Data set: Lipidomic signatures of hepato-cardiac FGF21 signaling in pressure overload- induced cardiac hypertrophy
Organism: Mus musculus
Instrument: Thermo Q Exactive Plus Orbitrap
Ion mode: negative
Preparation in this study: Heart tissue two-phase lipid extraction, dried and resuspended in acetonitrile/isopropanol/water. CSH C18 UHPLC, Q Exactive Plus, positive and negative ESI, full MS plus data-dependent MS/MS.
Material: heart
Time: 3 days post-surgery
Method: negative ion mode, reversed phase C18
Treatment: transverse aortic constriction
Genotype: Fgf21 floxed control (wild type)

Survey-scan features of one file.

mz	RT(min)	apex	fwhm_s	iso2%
255.0061	10.55	6.1e4	29	-
367.0204	10.55	5.9e4	63	-
531.0268	10.55	5.8e4	31	-
187.9772	10.56	8.2e4	18	-
289.0118	10.56	8.0e4	69	-
1040.3988	10.56	6.8e4	10	-
881.4404	10.58	1.0e5	8	-
1029.5384	10.58	6.0e4	10	-
529.0306	10.59	9.4e4	83	-
615.0461	10.59	6.7e4	140	-
890.4710	10.60	1.9e5	11	-
810.5282	10.60	1.1e5	10	-
212.9972	10.60	9.7e4	5	-
389.0059	10.60	7.5e4	166	-
589.0319	10.60	6.3e4	30	-
245.0036	10.60	6.2e4	5	-
236.9953	10.62	6.9e4	143	-
1486.0853	10.63	1.5e5	9	47
643.0408	10.63	6.8e4	39	-
571.0411	10.63	5.9e4	67	-
380.9999	10.64	6.1e4	26	-
766.5891	10.65	1.0e5	17	-
511.0399	10.65	8.4e4	71	-
627.0290	10.65	6.6e4	114	-
535.0218	10.65	6.2e4	19	-
267.0098	10.65	5.9e4	12	-
858.6150	10.66	2.7e5	16	-
609.0385	10.66	7.7e4	32	-
513.0192	10.66	7.1e4	31	-
377.0248	10.66	6.2e4	26	-
838.5972	10.67	1.6e5	20	-
187.9408	10.67	7.1e4	23	-
230.9880	10.67	7.0e4	8	-
481.0301	10.67	6.6e4	29	-
367.0040	10.68	6.1e4	9	-
381.0198	10.69	6.9e4	35	-
235.0030	10.69	6.6e4	5	-
905.5067	10.69	6.2e4	13	-
723.0473	10.69	6.1e4	16	-
840.4707	10.69	6.0e4	7	-
549.0376	10.69	5.9e4	92	-
157.8996	10.71	7.9e4	14	-
619.0217	10.71	6.5e4	71	-
393.0195	10.71	6.1e4	18	-
918.4361	10.72	9.4e4	9	-
839.6003	10.72	9.3e4	19	-
653.0448	10.72	6.8e4	112	-
591.0283	10.72	5.9e4	59	-
752.5520	10.73	1.6e5	10	-
904.5028	10.73	1.0e5	11	-
194.9048	10.73	8.4e4	12	-
527.0348	10.73	7.2e4	104	-
842.5326	10.74	1.9e5	16	-
850.4691	10.74	1.5e5	7	-
770.5633	10.74	9.9e4	13	-
893.4444	10.74	8.2e4	8	-
614.5198	10.74	7.7e4	9	-
641.0449	10.74	6.1e4	21	-
557.0254	10.74	6.1e4	32	-
914.4402	10.74	6.1e4	10	-
920.4355	10.75	1.0e5	8	-
917.4362	10.75	9.2e4	10	-
245.0040	10.75	8.1e4	11	-
741.0392	10.75	6.7e4	13	-
331.0225	10.75	6.6e4	23	-
775.2527	10.75	5.8e4	9	-
919.4375	10.76	8.1e4	9	-
900.4868	10.77	1.3e5	7	-
664.5137	10.77	6.0e4	5	-
637.0328	10.77	5.9e4	18	-
613.5164	10.78	1.3e5	9	-
843.5352	10.78	1.3e5	11	-
633.5583	10.78	6.4e4	25	-
473.2830	10.79	1.1e5	38	-
317.0067	10.79	6.9e4	18	-
477.0382	10.79	6.5e4	8	-
418.9968	10.79	5.9e4	36	-
581.0439	10.79	5.8e4	35	-
185.0021	10.80	6.6e4	225	-
461.0435	10.80	6.0e4	28	-
913.4452	10.81	2.0e5	7	32
229.0089	10.81	9.0e4	190	-
159.9775	10.82	1.9e5	209	-
525.0191	10.82	7.1e4	220	-
712.5106	10.82	6.2e4	7	-
297.1627	10.84	7.6e4	83	-
1072.4036	10.85	1.1e5	12	-
228.9917	10.85	6.6e4	9	-
507.0284	10.85	5.9e4	82	-
584.5263	10.86	1.2e5	9	-
1071.4050	10.86	8.2e4	17	-
949.4895	10.86	8.0e4	10	-
230.9880	10.87	7.5e4	11	-
696.5072	10.87	6.5e4	12	-
904.4814	10.89	1.5e5	12	-
336.9935	10.89	6.8e4	163	-
187.9772	10.89	6.6e4	16	-
628.5526	10.90	7.6e4	8	-
297.0170	10.90	6.3e4	16	-
952.4869	10.91	9.9e4	9	-
953.4852	10.92	2.9e5	9	17
245.0041	10.93	8.1e4	5	-
320.9982	10.93	7.1e4	154	-
230.9877	10.93	7.0e4	7	-
872.5439	10.93	6.1e4	7	-
1245.7068	10.94	1.8e5	10	35
1131.7304	10.94	6.1e4	10	-
255.0262	10.94	6.1e4	62	-
298.8659	10.94	5.8e4	10	-
212.9973	10.95	9.4e4	16	-
855.5963	10.95	6.3e4	32	-
581.0244	10.95	5.8e4	14	-
332.8273	10.98	2.2e5	47	-
471.0088	10.98	5.9e4	35	-
268.9857	10.99	7.7e4	288	-
245.0042	11.02	8.6e4	8	-
358.8484	11.02	7.8e4	44	-
230.9882	11.03	7.9e4	7	-
322.7982	11.04	1.0e5	31	-
816.6331	11.06	7.7e4	15	-
324.7953	11.06	6.3e4	29	-
359.8462	11.07	1.3e5	47	-
446.8043	11.07	6.8e4	39	-
277.8749	11.10	9.5e4	25	-
202.8622	11.10	7.8e4	44	-
217.8776	11.10	7.2e4	23	-
894.6250	11.12	2.5e5	14	17
805.5807	11.12	5.8e4	30	-
349.8172	11.15	1.1e5	27	-
804.5774	11.15	1.1e5	23	-
305.0032	11.15	6.8e4	142	-
229.8612	11.17	1.5e5	44	-
762.5456	11.17	8.1e4	15	-
199.8637	11.17	7.1e4	42	-
283.7818	11.18	8.3e4	24	-
260.8991	11.19	1.1e5	45	-
221.8293	11.20	5.9e4	16	-
256.9064	11.21	1.9e5	45	-
219.8322	11.21	1.6e5	26	-
288.9040	11.21	7.9e4	32	-
183.9162	11.21	7.3e4	42	-
216.8455	11.22	1.0e5	46	-
212.9973	11.22	8.3e4	9	-
244.8971	11.22	6.6e4	22	-
1235.8010	11.24	1.5e5	10	39
456.8331	11.24	7.9e4	42	-
230.9882	11.24	7.0e4	9	-
752.5614	11.25	2.4e5	12	-
814.5982	11.25	1.5e5	16	-
183.8551	11.25	1.0e5	10	-
804.6327	11.25	8.1e4	12	-
287.9039	11.26	2.8e5	29	-
779.5698	11.26	8.5e4	11	-
227.9066	11.26	6.8e4	39	-
925.4915	11.27	1.1e5	13	-
907.6281	11.27	1.1e5	15	-
212.9972	11.28	1.0e5	7	-
243.9135	11.28	1.0e5	33	-
230.9881	11.29	8.1e4	5	-
622.5423	11.30	1.0e5	10	-
815.6015	11.30	8.9e4	15	-
782.5627	11.30	6.3e4	14	-
245.0042	11.31	8.9e4	26	-
840.6133	11.32	1.6e5	20	-
413.0259	11.32	6.6e4	27	-
527.0151	11.33	6.3e4	64	-
249.9781	11.34	1.1e5	3	-
841.6168	11.36	8.6e4	21	-
195.0065	11.36	5.8e4	48	-
230.9875	11.38	8.0e4	6	-
202.8583	11.38	6.4e4	43	-
940.4871	11.39	1.8e5	13	-
513.0360	11.39	5.9e4	119	-
942.4875	11.40	2.6e5	12	-
931.4561	11.40	8.2e4	11	-
157.8997	11.40	7.1e4	18	-
161.9124	11.41	8.9e4	60	-
892.4815	11.42	2.4e5	10	-
1090.4147	11.42	9.5e4	15	-
212.9972	11.42	9.1e4	6	-
485.0245	11.42	7.1e4	161	-
581.5270	11.44	1.1e5	39	-
943.4894	11.44	1.1e5	12	-
401.0058	11.44	8.7e4	88	-
1089.4162	11.44	8.1e4	12	-
217.0087	11.44	6.6e4	116	-
860.5433	11.45	8.6e4	14	-
849.4586	11.45	8.3e4	14	-
297.1628	11.45	6.9e4	41	-
255.0061	11.45	5.8e4	250	-
319.0026	11.46	9.0e4	145	-
230.9879	11.46	7.7e4	6	-
340.9409	11.46	7.4e4	41	-
730.5404	11.47	1.4e5	23	-
846.6149	11.49	1.3e5	16	-
917.4856	11.49	9.6e4	10	-
359.0142	11.49	5.8e4	19	-
661.0319	11.49	5.8e4	144	-
818.5718	11.51	2.5e5	14	-
746.5506	11.51	1.2e5	12	-
